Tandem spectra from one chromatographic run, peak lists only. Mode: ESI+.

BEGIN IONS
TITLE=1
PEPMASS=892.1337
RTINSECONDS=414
101.0906 40
117.0836 64
157.1197 50
175.1283 52
186.1206 55
215.1417 77
233.1732 38
244.1630 100
273.1887 73
302.2052 71
447.3038 43
505.3371 49
563.3799 45
621.4146 44
END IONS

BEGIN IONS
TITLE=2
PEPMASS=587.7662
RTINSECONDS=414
87.0391 12
99.0749 14
108.0801 48
115.0694 20
117.0854 100
137.1005 49
157.1188 21
166.1244 33
175.1307 89
176.1375 12
233.1737 34
367.2769 11
558.0143 15
586.0435 30
END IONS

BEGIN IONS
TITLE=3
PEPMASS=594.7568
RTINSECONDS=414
81.0248 30
99.0741 22
108.0786 47
117.0867 100
137.1043 20
157.1174 22
175.1276 34
195.8037 23
196.1393 27
215.1409 39
233.1749 51
234.1804 22
447.2999 24
563.3718 27
END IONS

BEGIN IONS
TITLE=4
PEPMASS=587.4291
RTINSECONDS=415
87.0383 28
99.0744 26
101.0928 20
108.0801 71
115.0705 35
117.0855 100
118.0906 14
137.1035 63
166.1252 42
175.1302 70
195.1427 25
233.1759 44
291.2408 10
349.2600 11
END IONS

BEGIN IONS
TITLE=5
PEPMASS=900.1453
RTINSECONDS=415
99.0714 38
117.0867 37
157.1190 46
175.1294 96
186.1233 48
331.2045 36
387.2389 31
389.2531 40
390.2553 34
505.3360 50
737.5242 44
853.5883 32
897.6641 61
900.1487 100
END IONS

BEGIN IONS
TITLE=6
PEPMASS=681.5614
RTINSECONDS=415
108.0803 5
117.0861 10
175.1305 10
233.1751 4
337.1034 51
338.1059 9
365.1360 100
366.1387 26
367.1389 6
681.5620 24
END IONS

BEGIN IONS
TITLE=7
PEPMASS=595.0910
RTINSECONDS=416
115.0713 23
117.0861 49
137.1022 100
157.0995 20
175.1306 47
195.8014 32
204.1497 20
233.1713 45
234.1775 20
244.1635 30
253.8377 23
389.2503 26
447.2942 26
506.3385 34
END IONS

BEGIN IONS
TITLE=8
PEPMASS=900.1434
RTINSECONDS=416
101.0893 60
157.1001 92
175.1303 80
215.1440 48
302.2077 38
447.2886 70
487.3221 61
503.3055 36
505.3365 82
621.4129 79
679.4563 47
737.5092 72
795.5682 70
900.1445 100
END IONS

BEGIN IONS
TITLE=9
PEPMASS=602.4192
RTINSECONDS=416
108.0816 12
175.1309 15
186.1210 27
227.1977 100
228.2069 28
228.8196 20
233.1740 14
244.1639 20
247.8351 17
248.1622 15
320.2405 12
366.1359 16
380.2437 12
438.2767 15
END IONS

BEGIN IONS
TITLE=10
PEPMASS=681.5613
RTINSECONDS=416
108.0797 4
117.0850 6
175.1309 9
233.1740 7
337.1037 41
338.1119 6
365.1360 100
366.1399 17
681.5668 22
END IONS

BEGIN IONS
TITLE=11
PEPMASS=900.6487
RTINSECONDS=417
157.1206 19
166.1093 18
175.1295 31
186.1232 26
233.1727 35
273.1884 23
291.2159 30
447.2893 40
505.3294 22
621.3931 23
679.4596 36
738.4872 21
898.6859 21
900.6376 100
END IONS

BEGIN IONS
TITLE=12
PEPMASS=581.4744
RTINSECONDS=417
85.0953 8
141.1225 7
155.1015 10
179.1476 9
270.1475 8
281.2502 19
282.2512 10
283.2592 9
299.2578 14
558.0153 9
563.5042 27
579.4982 14
579.6641 15
581.4750 100
END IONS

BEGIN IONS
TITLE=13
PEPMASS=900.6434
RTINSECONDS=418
117.0853 85
157.0982 59
159.1302 49
175.1298 93
244.1627 49
302.2060 55
371.2381 40
389.2516 65
447.2892 61
505.3289 41
621.4174 72
679.4609 65
898.5961 40
900.6469 100
END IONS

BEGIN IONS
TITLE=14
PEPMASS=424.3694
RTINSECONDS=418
180.9867 24
198.9986 6
215.2001 6
219.1769 6
237.0525 7
255.0538 8
296.2426 6
311.1252 12
327.2692 10
367.1848 10
391.9602 7
409.3521 9
422.3544 6
424.3691 100
END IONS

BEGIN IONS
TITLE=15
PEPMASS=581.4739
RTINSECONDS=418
97.0960 6
109.0944 4
146.1072 5
171.1329 4
241.0748 4
263.2336 7
267.1604 6
279.2206 4
281.2443 19
299.2597 24
563.4993 12
565.5149 5
579.4943 9
581.4713 100
END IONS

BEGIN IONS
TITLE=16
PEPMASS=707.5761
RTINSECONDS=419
87.0362 4
99.0746 4
108.0779 9
115.0714 5
117.0871 9
175.1269 10
204.1574 5
243.1075 5
291.2151 6
365.1366 100
366.1421 22
438.7875 4
707.5770 61
END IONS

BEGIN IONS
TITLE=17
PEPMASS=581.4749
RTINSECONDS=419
125.1295 4
150.0611 5
157.0995 3
245.2256 4
281.2509 10
293.0326 4
337.1008 5
395.3749 4
412.3615 4
578.6672 4
579.4067 4
579.5124 4
579.6439 4
581.4733 100
END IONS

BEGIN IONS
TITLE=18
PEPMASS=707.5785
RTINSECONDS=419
108.0835 5
151.0806 4
166.1223 8
175.1309 4
195.1462 6
233.1702 5
365.1352 100
366.1390 27
707.5775 61
END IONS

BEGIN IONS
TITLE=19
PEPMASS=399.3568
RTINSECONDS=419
117.9540 66
133.9681 67
163.0750 79
169.0014 66
193.0188 53
281.9144 53
282.9781 60
296.9778 53
299.1660 64
303.3210 74
337.9824 100
360.9173 55
378.9932 52
393.9855 83
END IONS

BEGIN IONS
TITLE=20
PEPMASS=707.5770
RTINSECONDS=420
117.0870 17
166.1216 5
175.1295 12
227.2010 11
233.1679 5
309.2731 4
365.1335 100
366.1421 27
367.1459 7
409.2714 5
707.5785 55
END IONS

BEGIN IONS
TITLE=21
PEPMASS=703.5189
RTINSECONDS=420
87.0388 9
101.0875 7
108.0794 9
117.0858 45
133.0813 9
159.1346 8
166.1242 16
175.1320 18
204.1466 8
233.1714 6
261.1315 6
365.1382 100
366.1441 10
467.8402 6
END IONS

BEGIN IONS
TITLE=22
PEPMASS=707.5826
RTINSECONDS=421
108.0800 11
117.0867 16
137.1027 9
157.1213 5
166.1234 6
175.1311 11
195.1472 4
206.1400 4
233.1745 10
365.1363 100
366.1366 32
389.2469 5
707.5806 72
END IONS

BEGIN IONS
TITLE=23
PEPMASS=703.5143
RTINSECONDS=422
101.0914 10
108.0801 23
115.0711 14
117.0869 19
137.1029 15
175.1292 23
204.1494 7
233.1731 21
291.2158 11
309.2749 11
337.1019 7
365.1347 100
366.1422 21
699.5807 6
END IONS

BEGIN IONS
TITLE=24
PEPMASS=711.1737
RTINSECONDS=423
99.0749 12
108.0812 14
117.0850 32
186.1206 12
215.1492 28
365.1358 89
366.1390 47
367.1382 13
505.3365 12
707.5198 14
707.5807 100
708.5103 12
708.5788 68
709.5884 45
END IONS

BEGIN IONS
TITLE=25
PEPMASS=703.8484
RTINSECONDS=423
87.0378 6
108.0787 12
115.0698 16
117.0857 31
133.0839 7
166.1228 11
173.1183 6
175.1309 24
233.1713 12
291.2181 6
309.2782 19
310.2864 6
365.1337 100
366.1374 30
END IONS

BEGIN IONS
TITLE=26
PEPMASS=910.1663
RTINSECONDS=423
87.0382 25
101.0907 37
115.0712 17
117.0853 45
175.1292 100
195.1431 27
204.1514 43
215.1605 15
233.1733 71
262.1944 57
271.1997 16
291.2192 36
309.2237 21
349.2592 33
END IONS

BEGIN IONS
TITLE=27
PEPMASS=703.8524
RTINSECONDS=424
99.0754 7
108.0799 20
115.0689 10
117.0864 25
137.1025 7
157.1203 16
166.1282 7
175.1286 29
178.1130 8
233.1723 11
234.1780 7
309.2831 6
365.1353 100
366.1367 24
END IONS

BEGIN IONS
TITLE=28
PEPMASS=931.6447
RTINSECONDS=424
117.0857 6
173.1289 4
175.1284 4
177.1116 3
207.7780 4
400.2796 4
445.1538 4
563.3689 3
795.5488 5
851.5740 3
928.6483 6
929.1616 11
929.6635 11
931.6440 100
END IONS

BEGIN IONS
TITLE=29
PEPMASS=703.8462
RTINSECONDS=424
87.0381 7
108.0806 10
115.0704 8
117.0850 32
137.1028 12
157.1205 8
159.1390 9
175.1316 24
233.1722 23
365.1332 100
366.1369 18
372.2468 7
407.3076 6
425.3056 7
END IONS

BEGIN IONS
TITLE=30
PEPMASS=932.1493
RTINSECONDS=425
206.1339 4
302.2082 4
563.3746 7
677.4388 4
680.4670 3
738.5125 3
911.6259 4
927.6718 4
928.6662 5
929.1864 4
929.6568 7
930.1731 6
930.6360 28
932.1469 100
END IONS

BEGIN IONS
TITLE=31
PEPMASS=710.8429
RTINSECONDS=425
101.0887 8
108.0803 12
117.0870 16
175.1304 21
186.1211 11
302.2050 13
337.2372 7
365.1371 100
366.1409 47
367.1407 10
389.2597 7
447.2924 7
707.5811 79
708.5833 48
END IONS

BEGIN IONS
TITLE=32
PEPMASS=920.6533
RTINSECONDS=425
115.0698 61
117.0850 72
157.1172 44
175.1290 65
186.1195 45
215.1426 53
233.1741 36
244.1642 97
273.1867 100
302.2059 63
621.4178 41
916.6258 62
917.1298 58
917.6837 51
END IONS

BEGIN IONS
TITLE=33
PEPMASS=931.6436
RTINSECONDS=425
99.0751 5
117.0871 5
137.0988 3
311.7204 3
389.2485 4
505.3364 6
621.4167 3
679.4762 3
737.5093 5
795.5387 5
894.9789 3
929.1576 4
929.6730 15
931.6442 100
END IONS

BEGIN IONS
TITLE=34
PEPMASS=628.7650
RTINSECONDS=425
88.0424 12
91.0471 16
97.0561 12
117.0837 16
137.1038 20
203.0877 22
233.1733 38
273.2712 12
325.2383 14
329.3248 12
357.2286 12
357.7007 13
625.5059 44
628.7662 100
END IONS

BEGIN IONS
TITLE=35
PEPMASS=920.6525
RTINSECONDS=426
101.0921 43
117.0861 81
159.1335 51
175.1287 46
186.1213 73
215.1451 48
244.1637 85
273.1859 95
302.2073 100
331.2262 50
360.2486 50
447.3062 45
505.3366 62
916.6260 48
END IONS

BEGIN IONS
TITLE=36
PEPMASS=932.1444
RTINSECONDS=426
117.0847 3
157.1008 3
165.1570 3
175.1325 3
186.1225 3
206.1376 5
621.4262 4
737.4999 5
795.5146 4
929.1580 9
929.6710 10
930.1592 6
930.2921 3
932.1443 100
END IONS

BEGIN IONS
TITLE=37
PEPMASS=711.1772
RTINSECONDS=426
87.0445 11
117.0880 28
137.0995 12
175.1297 13
365.1340 100
366.1357 73
367.1454 11
389.2552 15
447.3012 13
456.3221 13
707.4910 13
707.5782 84
708.5835 79
709.5819 19
END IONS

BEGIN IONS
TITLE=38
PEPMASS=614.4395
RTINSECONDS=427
108.0807 57
115.0699 27
117.0862 100
137.1026 38
166.1260 39
175.1293 48
186.1172 33
195.8009 29
215.1477 20
233.1766 21
283.2627 43
302.2149 20
447.2887 45
505.3312 21
END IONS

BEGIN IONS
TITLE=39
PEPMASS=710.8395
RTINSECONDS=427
81.0221 6
108.0790 6
117.0870 23
166.1228 6
175.1285 19
195.1470 10
215.1415 11
235.1568 5
365.1344 100
366.1395 38
563.3748 5
707.5806 69
708.5079 6
708.5865 22
END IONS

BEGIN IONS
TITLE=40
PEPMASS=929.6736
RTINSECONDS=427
157.0979 50
175.1314 57
186.1165 49
233.1714 100
440.3271 44
447.2941 75
505.3371 64
563.3687 68
679.4586 56
737.5073 57
805.8091 47
854.5871 44
929.6650 65
929.6812 72
END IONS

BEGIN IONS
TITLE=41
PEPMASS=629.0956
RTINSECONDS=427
108.0793 35
115.0701 26
157.1164 37
175.0921 19
175.1291 41
194.1067 36
224.1641 34
233.1313 23
233.1744 33
249.0586 20
252.1507 26
261.1343 41
626.5037 19
629.0947 100
END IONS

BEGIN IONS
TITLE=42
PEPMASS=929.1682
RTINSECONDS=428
99.0755 50
157.1185 42
175.1259 25
187.1245 22
235.1620 25
291.2139 27
447.2950 42
621.4304 34
679.4616 42
737.5165 39
853.5723 21
854.5865 21
927.1902 21
929.1570 100
END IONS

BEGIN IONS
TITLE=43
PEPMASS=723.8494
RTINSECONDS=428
99.0737 30
108.0849 36
117.0844 34
175.1302 61
233.1791 53
358.2195 28
364.2464 32
495.2711 31
496.8352 34
552.3334 40
663.4581 100
665.4565 30
720.2504 37
721.6021 28
END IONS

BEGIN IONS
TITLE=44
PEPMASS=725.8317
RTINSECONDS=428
108.0820 27
117.0854 71
166.1301 31
186.1214 37
193.7731 37
233.1747 65
305.8706 38
411.3628 28
607.3876 49
663.4598 51
664.4559 33
685.4313 28
723.5758 36
725.8342 100
END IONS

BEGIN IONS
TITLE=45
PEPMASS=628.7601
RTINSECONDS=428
99.0723 18
108.0817 29
117.0866 21
165.0527 16
175.1296 25
193.7668 17
203.0892 21
213.7798 14
232.1122 16
233.1123 19
251.8146 18
283.2629 27
357.2007 17
628.7578 100
END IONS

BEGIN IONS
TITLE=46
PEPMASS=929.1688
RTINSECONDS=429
117.0859 39
175.1350 46
217.1754 28
233.1723 22
331.2171 26
389.2544 25
505.3260 28
516.8500 23
679.4700 45
680.4672 26
737.4991 47
795.5480 26
927.2037 22
929.1591 100
END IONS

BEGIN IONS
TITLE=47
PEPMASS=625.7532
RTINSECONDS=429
477.9894 4
540.0045 10
558.0132 4
622.0283 100
623.0311 84
624.0321 14
END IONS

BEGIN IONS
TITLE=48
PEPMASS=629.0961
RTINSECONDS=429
108.0869 12
115.0720 13
117.0872 19
154.0559 15
155.0748 14
166.1256 12
175.1290 21
195.1521 14
233.1647 19
247.8242 24
262.1916 14
447.2845 14
539.2747 12
629.0962 100
END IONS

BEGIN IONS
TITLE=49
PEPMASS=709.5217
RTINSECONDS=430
108.0817 13
117.0878 21
137.1007 17
166.1237 15
175.1339 23
186.1225 7
195.1492 6
215.1441 9
233.1752 15
360.2526 7
365.1355 100
366.1393 23
707.4944 6
707.5780 39
END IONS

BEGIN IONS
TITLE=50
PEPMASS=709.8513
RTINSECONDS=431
108.0815 10
117.0851 16
137.1056 10
166.1240 11
175.1306 17
186.1202 6
195.1434 10
195.8051 8
215.1473 6
233.1725 13
365.1345 100
366.1380 22
563.3820 6
707.5801 32
END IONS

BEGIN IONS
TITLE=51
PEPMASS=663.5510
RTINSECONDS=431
137.1008 7
175.1262 11
214.1382 6
232.1107 10
327.0394 6
365.1440 9
440.2712 7
495.2632 10
496.2731 8
509.3972 6
551.3191 10
607.3940 19
647.5635 6
663.5562 100
END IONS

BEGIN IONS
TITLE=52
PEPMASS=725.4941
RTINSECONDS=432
117.0867 28
175.1315 64
193.7718 17
233.1735 15
249.0615 15
267.1788 15
407.3082 15
523.3804 13
551.3286 18
607.3878 15
663.4565 32
664.4589 30
679.4650 14
725.4916 100
END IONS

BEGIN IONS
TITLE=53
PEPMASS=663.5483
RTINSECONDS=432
137.1069 7
165.1233 7
175.1275 7
204.1487 7
233.1812 6
249.0415 6
334.1814 6
347.1720 8
353.1281 6
551.3267 7
551.8732 9
607.3804 12
661.4626 6
663.5513 100
END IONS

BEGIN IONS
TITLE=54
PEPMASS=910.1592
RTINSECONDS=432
99.0754 23
101.0917 34
115.0697 47
117.0858 76
137.1024 33
157.1171 31
166.1252 25
175.1302 100
195.1461 28
204.1527 36
233.1729 97
262.1960 47
291.2147 39
349.2584 38
END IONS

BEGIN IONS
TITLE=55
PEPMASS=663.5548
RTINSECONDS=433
157.0961 7
159.1346 5
175.1278 6
179.1755 6
196.1450 7
230.0126 5
380.2531 6
495.2640 6
496.2769 6
551.3148 6
607.3920 7
608.3934 6
661.5007 7
663.5511 100
END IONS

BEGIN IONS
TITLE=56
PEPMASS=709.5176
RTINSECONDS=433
108.0815 7
115.0690 7
117.0878 8
137.1026 10
166.1242 10
175.1318 10
186.1236 6
215.1470 7
233.1720 9
365.1332 100
366.1385 18
389.2529 7
447.2948 7
707.5737 16
END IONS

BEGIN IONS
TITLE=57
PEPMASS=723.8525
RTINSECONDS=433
101.0867 77
115.0705 65
117.0859 90
175.1312 90
193.7701 58
213.1207 60
233.1748 92
255.2308 50
271.1654 84
415.2399 51
607.4077 54
663.4489 100
664.4536 49
676.4292 50
END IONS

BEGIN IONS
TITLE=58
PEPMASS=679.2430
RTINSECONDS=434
337.1024 42
338.1081 16
365.1346 100
366.1373 23
END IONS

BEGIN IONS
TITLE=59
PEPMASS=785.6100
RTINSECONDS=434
99.0732 20
117.0859 26
137.1033 17
157.1203 29
159.1375 25
175.1282 58
215.1455 25
233.1704 60
264.1809 19
738.1699 18
783.5359 37
783.6399 21
783.8660 38
785.6130 100
END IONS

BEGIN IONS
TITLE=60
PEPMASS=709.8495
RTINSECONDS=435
108.0814 21
115.0709 11
117.0860 23
137.1007 10
166.1250 15
175.1318 10
195.1472 11
224.1665 7
233.1701 17
365.1349 100
366.1436 25
563.3802 8
679.4620 7
707.5740 15
END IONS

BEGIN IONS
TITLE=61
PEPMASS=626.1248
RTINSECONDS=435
541.0110 4
622.0264 15
623.0316 100
624.0343 18
END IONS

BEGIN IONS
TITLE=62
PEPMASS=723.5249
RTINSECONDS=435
108.0802 64
117.0886 72
159.1380 33
167.1283 28
175.1286 41
186.1184 45
193.7697 37
195.1451 34
273.1839 28
363.9195 37
380.2413 34
495.2681 74
639.4824 37
663.4581 100
END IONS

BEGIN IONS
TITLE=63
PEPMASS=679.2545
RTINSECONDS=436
337.1039 53
338.1064 12
365.1357 100
366.1379 24
367.1402 6
END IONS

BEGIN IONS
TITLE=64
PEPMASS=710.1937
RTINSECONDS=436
108.0801 19
115.0703 9
117.0858 16
137.1029 14
157.1169 9
166.1227 18
175.1286 13
186.1185 15
195.8026 11
215.1481 10
365.1347 100
366.1402 19
679.4613 10
707.5779 13
END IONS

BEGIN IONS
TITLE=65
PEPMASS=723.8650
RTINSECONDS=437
87.0377 21
117.0841 38
137.1019 32
175.1280 51
203.0846 26
256.2274 21
319.1739 22
349.2599 25
357.2071 23
438.3004 28
496.8194 23
551.3300 36
663.4526 100
664.4499 27
END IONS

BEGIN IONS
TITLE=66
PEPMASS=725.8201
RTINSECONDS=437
99.0757 44
108.0815 62
115.0697 30
117.0862 81
175.1269 100
213.1193 39
215.1413 39
233.1676 35
291.2205 51
495.2719 36
554.8839 30
663.4505 68
664.4595 89
723.6083 35
END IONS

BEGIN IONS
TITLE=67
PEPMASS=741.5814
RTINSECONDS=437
87.0366 19
99.0750 9
101.0934 12
137.1036 11
157.1011 16
159.1373 12
166.1317 10
175.1282 11
247.8296 11
630.8630 10
739.0361 10
739.5451 10
739.6045 26
741.5834 100
END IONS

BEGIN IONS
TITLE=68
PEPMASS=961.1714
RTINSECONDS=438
177.1146 4
239.0954 4
355.0705 13
383.4348 4
447.2925 6
503.1089 7
737.4952 5
773.0554 4
796.5343 6
958.6920 15
959.1924 8
959.5576 5
959.6706 20
961.1650 100
END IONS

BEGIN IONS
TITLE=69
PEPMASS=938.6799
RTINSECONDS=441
99.0748 21
101.0860 15
115.0706 42
117.0851 42
166.1264 16
175.1296 100
176.1353 17
204.1484 18
224.1789 13
233.1731 78
262.1945 26
291.2177 20
349.2562 18
425.3021 18
END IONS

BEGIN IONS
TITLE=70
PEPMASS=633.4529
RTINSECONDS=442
99.0768 30
108.0801 100
115.0688 36
117.0843 65
137.0988 45
157.1077 23
166.1253 50
175.1299 55
186.1229 24
195.8005 23
215.1447 33
233.1748 46
447.2909 27
448.3047 28
END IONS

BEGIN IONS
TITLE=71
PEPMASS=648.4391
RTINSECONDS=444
337.1039 100
338.1058 11
648.4396 21
END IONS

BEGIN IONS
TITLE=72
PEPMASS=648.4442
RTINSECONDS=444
337.1037 100
338.1080 14
648.4414 26
END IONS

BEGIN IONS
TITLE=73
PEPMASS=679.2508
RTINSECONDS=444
337.1056 52
338.1096 10
365.1353 100
366.1381 28
END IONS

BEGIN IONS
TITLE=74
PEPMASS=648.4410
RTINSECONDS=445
337.1044 100
338.1078 10
648.4438 27
END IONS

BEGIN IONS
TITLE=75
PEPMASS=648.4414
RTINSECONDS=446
337.1053 100
338.1064 13
648.4426 27
END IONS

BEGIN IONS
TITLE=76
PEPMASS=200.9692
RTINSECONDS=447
85.9165 8
97.0572 11
125.9709 8
135.0793 9
138.9712 13
140.0838 9
153.9560 15
155.9738 9
156.9733 9
158.9767 10
159.9426 30
177.9579 26
182.9621 31
200.9704 100
END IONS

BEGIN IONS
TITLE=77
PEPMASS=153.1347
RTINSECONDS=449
110.0830 2
111.0909 2
112.0792 3
112.1100 2
120.9604 2
125.1028 2
133.9256 3
153.1345 100
END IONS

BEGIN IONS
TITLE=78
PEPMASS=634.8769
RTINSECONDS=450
158.9407 9
158.9613 28
166.1237 8
195.8010 10
226.9503 100
362.9293 23
430.2527 9
430.9122 24
431.9210 9
531.1016 9
540.0067 9
566.8958 16
625.3524 9
634.8691 8
END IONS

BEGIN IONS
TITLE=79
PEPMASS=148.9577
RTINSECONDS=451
96.9908 17
105.0277 100
106.0539 17
116.9660 57
124.9597 20
126.9572 16
129.9390 20
131.9693 16
133.9537 18
END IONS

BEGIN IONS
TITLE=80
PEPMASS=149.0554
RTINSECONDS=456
87.9491 3
89.0561 5
105.0286 30
116.9663 6
125.9567 3
127.0105 5
128.0069 4
131.9799 4
134.9620 3
143.9282 4
149.0551 100
END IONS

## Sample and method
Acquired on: maXis
This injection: run type: blank
Title: DrugMetabolism
MassIVE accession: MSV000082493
